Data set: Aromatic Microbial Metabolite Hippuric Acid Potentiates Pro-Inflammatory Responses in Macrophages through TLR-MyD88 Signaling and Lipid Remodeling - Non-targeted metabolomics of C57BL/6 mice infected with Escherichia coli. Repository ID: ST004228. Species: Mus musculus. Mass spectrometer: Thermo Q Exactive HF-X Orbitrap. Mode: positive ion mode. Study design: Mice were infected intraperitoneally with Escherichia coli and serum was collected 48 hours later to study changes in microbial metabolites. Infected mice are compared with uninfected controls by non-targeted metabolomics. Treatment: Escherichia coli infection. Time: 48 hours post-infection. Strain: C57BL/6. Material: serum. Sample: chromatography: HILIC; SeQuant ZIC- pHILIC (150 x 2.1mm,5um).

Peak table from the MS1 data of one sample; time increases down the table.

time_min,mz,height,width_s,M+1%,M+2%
0.23,173.081,8.6e5,67,-,-
0.27,168.124,5.4e6,13,-,-
0.31,172.134,2.0e6,8,-,-
0.44,114.092,6.6e6,14,-,-
0.44,118.087,3.6e6,19,-,-
0.48,172.134,1.9e6,16,-,-
0.54,104.107,4.2e6,29,-,-
0.58,135.102,6.7e6,41,-,-
0.61,190.108,3.2e6,16,-,-
0.75,168.124,5.3e6,16,-,-
0.75,61.040,2.4e6,25,-,-
0.79,141.114,5.0e6,18,-,-
0.80,194.085,6.2e6,11,-,-
0.84,190.108,3.2e6,7,-,-
0.86,168.123,5.3e6,8,-,-
0.86,88.076,3.7e6,9,-,-
0.92,114.092,6.4e6,24,-,-
0.94,190.108,3.3e6,11,-,-
0.94,212.090,4.5e5,31,-,-
0.96,194.085,6.0e6,7,-,-
0.96,141.114,5.1e6,16,-,-
0.96,118.087,3.7e6,22,-,-
0.98,168.123,5.4e6,7,-,-
0.98,73.065,1.3e6,52,-,-
1.07,135.102,6.7e6,6,-,-
1.07,212.100,3.3e5,15,-,-
1.09,61.040,2.2e6,15,-,-
1.13,135.102,6.5e6,49,-,-
1.13,141.114,4.9e6,36,-,-
1.13,212.091,2.9e5,13,-,-
1.19,104.072,3.1e5,3,-,-
1.21,578.515,3.7e5,6,-,-
1.22,576.499,4.2e5,6,-,-
1.22,328.200,3.9e5,5,-,-
1.22,494.421,2.9e5,5,-,-
1.24,347.278,1.0e6,9,-,-
1.24,350.207,7.2e5,9,37,-
1.24,369.352,6.0e5,7,24,-
1.24,480.279,4.7e5,11,-,-
1.24,290.190,4.6e5,7,-,-
1.24,384.583,4.5e5,7,-,-
1.24,475.298,4.0e5,7,-,-
1.24,491.797,3.1e5,8,-,-
1.26,515.291,9.7e5,8,24,-
1.26,416.268,8.6e5,8,-,-
1.26,460.295,8.2e5,8,-,-
1.26,319.285,6.5e5,8,-,-
1.26,363.311,4.8e5,6,-,-
1.26,424.364,3.3e5,8,-,-
1.26,492.406,3.2e5,7,-,-
1.26,430.332,3.1e5,6,-,-
1.26,263.009,3.1e5,6,-,-
1.26,380.338,2.9e5,6,-,-
1.28,627.536,4.5e6,7,45,8
1.28,409.332,1.0e6,8,26,-
1.28,434.781,9.9e5,7,-,-
1.28,351.290,8.2e5,8,-,-
1.28,625.520,6.1e5,4,54,-
1.28,504.321,5.5e5,12,-,-
1.28,390.268,4.1e5,7,-,-
1.28,404.317,3.9e5,7,-,-
1.28,336.311,3.9e5,6,-,-
1.28,388.253,3.8e5,10,-,-
1.28,356.317,3.8e5,4,-,-
1.28,370.332,3.7e5,4,-,-
1.28,511.304,3.5e5,6,-,-
1.28,433.369,3.5e5,11,-,-
1.28,466.390,3.3e5,6,-,-
1.28,468.406,3.0e5,7,-,-
1.30,346.275,5.2e6,9,-,-
1.30,309.222,4.0e6,7,20,9
1.30,331.264,3.2e6,7,20,-
1.30,344.259,2.8e6,7,23,-
1.30,247.170,2.7e6,8,-,-
1.30,205.123,2.7e6,8,12,-
1.30,346.169,2.5e6,7,13,-
1.30,261.186,2.5e6,8,22,-
1.30,299.259,2.3e6,8,19,-
1.30,175.149,2.1e6,7,-,-
1.30,163.149,2.1e6,9,-,-
1.30,201.128,1.9e6,7,-,-
1.30,293.192,1.9e6,9,30,-
1.30,147.081,1.8e6,8,-,-
1.30,233.154,1.7e6,7,-,-
1.30,207.139,1.7e6,8,-,-
1.30,147.117,1.7e6,8,-,-
1.30,137.133,1.5e6,8,-,-
1.30,191.107,1.5e6,8,-,-
1.30,201.164,1.3e6,8,-,-
1.30,165.091,1.3e6,35,-,-
1.30,213.164,1.1e6,8,-,-
1.30,199.149,1.1e6,7,-,-
1.30,189.164,8.3e5,9,-,-
1.30,322.275,7.7e5,9,-,-
1.30,364.285,7.5e5,8,-,-
1.30,599.505,7.3e5,6,-,-
1.30,291.211,7.1e5,8,-,-
1.30,81.807,7.0e5,7,-,-
1.30,169.102,6.6e5,6,-,-
1.30,243.175,6.6e5,4,-,-
1.30,547.220,6.5e5,4,-,-
1.30,215.144,6.5e5,7,-,-
1.30,185.133,6.4e5,6,-,-
1.30,367.285,6.3e5,6,-,-
1.30,298.275,6.3e5,10,-,-
1.30,81.808,5.9e5,7,-,-
1.30,307.264,5.3e5,10,-,-
1.30,189.128,5.3e5,11,-,-
1.30,575.505,5.3e5,8,-,-
1.30,197.133,5.1e5,6,-,-
1.30,205.159,4.9e5,26,-,-
1.30,177.092,4.8e5,12,-,-
1.30,447.348,4.8e5,7,-,-
1.30,253.253,4.8e5,6,-,-
1.30,311.238,4.4e5,15,-,-
1.30,257.154,4.4e5,4,-,-
1.30,367.225,4.2e5,4,-,-
1.30,585.376,4.2e5,4,-,-
1.30,349.274,4.1e5,9,-,-
1.30,215.180,4.0e5,6,-,-
1.30,340.285,3.9e5,7,-,-
1.30,603.536,3.5e5,7,-,-
1.30,449.363,3.5e5,10,-,-
1.30,291.233,3.4e5,6,-,-
1.30,211.149,3.1e5,4,-,-
1.32,272.223,4.9e6,7,13,-
1.32,105.070,4.4e6,8,-,-
1.32,131.086,3.9e6,7,9,-
1.32,95.086,3.7e6,32,-,-
1.32,119.086,3.5e6,8,-,-
1.32,283.206,3.3e6,7,20,-
1.32,237.185,3.3e6,7,15,-
1.32,267.211,3.2e6,7,19,-
1.32,179.107,3.1e6,7,-,-
1.32,133.102,3.0e6,8,11,-
1.32,117.070,2.9e6,7,-,-
1.32,161.133,2.8e6,7,-,-
1.32,75.807,2.7e6,7,-,-
1.32,221.154,2.4e6,9,16,-
1.32,336.254,2.3e6,7,-,-
1.32,118.065,2.3e6,9,-,-
1.32,193.123,2.3e6,8,12,-
1.32,219.139,2.1e6,7,18,-
1.32,75.808,2.0e6,7,-,-
1.32,161.097,2.0e6,8,-,-
1.32,107.086,2.0e6,29,-,-
1.32,145.102,1.9e6,7,-,-
1.32,318.243,1.8e6,7,-,-
1.32,173.133,1.8e6,7,-,-
1.32,135.117,1.7e6,10,-,-
1.32,235.170,1.6e6,7,-,-
1.32,93.070,1.6e6,10,-,-
1.32,159.117,1.6e6,8,-,-
1.32,167.107,1.6e6,8,-,-
1.32,223.170,1.6e6,28,-,-
1.32,281.248,1.6e6,10,17,-
1.32,81.070,1.5e6,22,-,-
1.32,187.112,1.5e6,7,-,-
1.32,129.070,1.5e6,7,-,-
1.32,315.233,1.4e6,7,25,-
1.32,325.217,1.4e6,8,28,30
1.32,149.097,1.3e6,10,-,-
1.32,416.229,1.3e6,8,-,-
1.32,149.133,1.3e6,17,-,-
1.32,343.225,1.2e6,8,-,-
1.32,316.285,1.1e6,9,-,-
1.32,183.117,1.1e6,7,-,-
1.32,345.243,1.0e6,7,-,-
1.32,135.081,9.8e5,28,-,-
1.32,143.086,9.7e5,6,-,-
1.32,115.055,9.1e5,7,-,-
1.32,175.112,9.0e5,7,-,-
1.32,257.191,8.7e5,7,-,-
1.32,157.102,8.3e5,8,-,-
1.32,299.201,8.2e5,8,-,-
1.32,187.149,7.6e5,8,-,-
1.32,321.243,7.1e5,13,-,-
1.32,171.117,6.8e5,7,-,-
1.32,141.070,6.6e5,7,-,-
1.32,363.254,6.5e5,10,-,-
1.32,317.212,6.5e5,17,-,-
1.32,245.154,6.4e5,10,-,-
1.32,128.062,6.3e5,10,-,-
1.32,314.270,6.2e5,9,-,-
1.32,318.138,6.2e5,7,-,-
1.32,229.159,5.7e5,9,-,-
1.32,241.196,5.7e5,6,-,-
1.32,344.229,5.6e5,15,-,-
1.32,76.058,5.4e5,6,-,-
1.32,173.097,5.3e5,11,-,-
1.32,203.180,5.2e5,12,-,-
1.32,296.259,5.1e5,6,-,-
1.32,312.254,4.9e5,7,-,-
1.32,79.055,4.9e5,7,-,-
1.32,177.164,4.9e5,22,-,-
1.32,273.185,4.8e5,18,-,-
1.32,265.217,4.7e5,21,-,-
1.32,76.058,4.6e5,6,-,-
1.32,243.211,4.5e5,7,-,-
1.32,380.280,4.5e5,7,-,-
